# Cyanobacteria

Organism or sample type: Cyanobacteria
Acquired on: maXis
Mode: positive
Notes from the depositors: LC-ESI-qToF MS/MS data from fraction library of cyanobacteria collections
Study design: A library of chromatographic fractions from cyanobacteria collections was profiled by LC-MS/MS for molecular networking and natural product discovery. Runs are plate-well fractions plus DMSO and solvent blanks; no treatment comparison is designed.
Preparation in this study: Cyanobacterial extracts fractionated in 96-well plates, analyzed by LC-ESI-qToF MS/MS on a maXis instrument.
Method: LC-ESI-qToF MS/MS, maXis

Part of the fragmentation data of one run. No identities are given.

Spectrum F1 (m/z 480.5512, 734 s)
227.0599 = 100; 244.0579 = 45; 268.2672 = 48; 286.1438 = 49; 341.8810 = 54; 344.0748 = 52;
389.0139 = 59; 414.2338 = 63; 416.1647 = 52; 477.6848 = 40; 478.6833 = 76

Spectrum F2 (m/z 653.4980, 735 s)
108.1314 = 51; 159.0442 = 59; 197.1731 = 53; 213.2228 = 53; 227.0648 = 100; 227.2337 = 51;
228.0668 = 69; 352.4373 = 51; 380.1028 = 51; 380.2213 = 57; 431.1160 = 80; 448.1160 = 79;
469.3969 = 53; 567.1995 = 54; 586.4776 = 53; 610.8483 = 55; 650.7668 = 67; 651.0344 = 58

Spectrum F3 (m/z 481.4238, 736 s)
102.1407 = 73; 124.1531 = 100; 159.0381 = 69; 227.0597 = 69; 243.0480 = 74; 305.3166 = 71;
312.0813 = 90; 326.8760 = 76; 333.0235 = 66; 341.8661 = 79; 345.1833 = 73; 357.9565 = 89;
361.1955 = 68; 371.1382 = 66; 392.1889 = 84; 401.1936 = 71; 408.9627 = 68; 479.5573 = 77

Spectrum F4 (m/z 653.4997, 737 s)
159.0411 = 100; 184.9782 = 58; 191.8203 = 58; 227.0610 = 93; 228.0715 = 53; 291.3227 = 64;
353.4284 = 74; 380.1049 = 87; 397.4897 = 55; 448.1349 = 88; 499.1422 = 62; 516.1453 = 84;
520.8590 = 61; 611.8160 = 54; 648.2252 = 66; 649.8309 = 55; 651.7731 = 66; 651.8157 = 82

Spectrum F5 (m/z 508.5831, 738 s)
158.9997 = 62; 166.9711 = 75; 205.1683 = 84; 215.0763 = 70; 227.0084 = 100; 242.9768 = 66;
257.3254 = 64; 363.1082 = 69; 371.2508 = 69; 372.3609 = 78; 419.3796 = 69; 441.1376 = 89;
471.5112 = 67; 491.4671 = 62; 491.5906 = 64; 494.8222 = 72; 505.4359 = 62; 506.6968 = 97

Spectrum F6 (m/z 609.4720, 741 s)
177.1582 = 47; 227.9982 = 43; 228.0433 = 40; 261.2514 = 40; 266.0284 = 40; 284.3527 = 78;
302.2309 = 42; 311.3727 = 37; 337.0128 = 42; 355.3695 = 54; 410.3940 = 47; 455.8443 = 45;
521.6934 = 44; 562.3028 = 52; 606.5314 = 41; 606.6851 = 76; 607.0185 = 100; 607.6530 = 43

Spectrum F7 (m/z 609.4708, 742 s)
107.1058 = 70; 220.9781 = 64; 227.0048 = 75; 337.0125 = 100; 363.3965 = 75; 405.0074 = 85;
433.9053 = 69; 507.5896 = 69; 520.7104 = 69; 521.7147 = 72; 523.0796 = 69; 554.7253 = 72;
560.6672 = 80; 571.6508 = 70; 576.5298 = 67; 607.6679 = 70; 607.7604 = 77; 607.8488 = 72

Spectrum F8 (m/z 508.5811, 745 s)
158.9627 = 5; 226.9532 = 6; 244.1371 = 7; 260.1555 = 5; 264.9414 = 6; 270.3182 = 7;
282.3162 = 6; 308.8741 = 6; 369.9602 = 7; 433.3417 = 5; 434.8677 = 5; 439.1501 = 6;
453.0083 = 6; 464.5182 = 9; 490.5027 = 6; 505.5270 = 9; 506.5704 = 15; 508.5763 = 100

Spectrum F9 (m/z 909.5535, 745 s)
226.9495 = 100; 362.9208 = 32; 516.2433 = 29; 517.2450 = 22; 548.2778 = 21; 550.2784 = 22;
566.8982 = 23; 576.2616 = 55; 577.2644 = 43; 579.2692 = 19; 634.8796 = 27; 662.3042 = 57;
663.3014 = 73; 664.3053 = 26; 702.8563 = 27; 905.5610 = 88; 906.5618 = 50; 909.5472 = 72

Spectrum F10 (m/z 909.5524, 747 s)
226.9502 = 100; 362.9228 = 23; 430.9124 = 19; 498.8991 = 21; 515.2363 = 19; 566.8889 = 26;
576.2601 = 25; 577.2630 = 49; 578.2722 = 19; 634.8683 = 25; 662.2988 = 50; 663.3062 = 71;
664.3088 = 28; 702.8586 = 18; 904.5659 = 30; 905.5617 = 100; 906.5710 = 62; 909.5443 = 91

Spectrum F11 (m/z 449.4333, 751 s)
107.9700 = 4; 111.1171 = 4; 112.1227 = 4; 175.9609 = 4; 226.9553 = 14; 242.9294 = 5;
243.9475 = 7; 256.9644 = 4; 265.0350 = 5; 265.2943 = 4; 279.2976 = 4; 352.8120 = 4;
367.3008 = 4; 381.2955 = 6; 402.1661 = 4; 409.4432 = 6; 447.2619 = 7; 449.4343 = 100
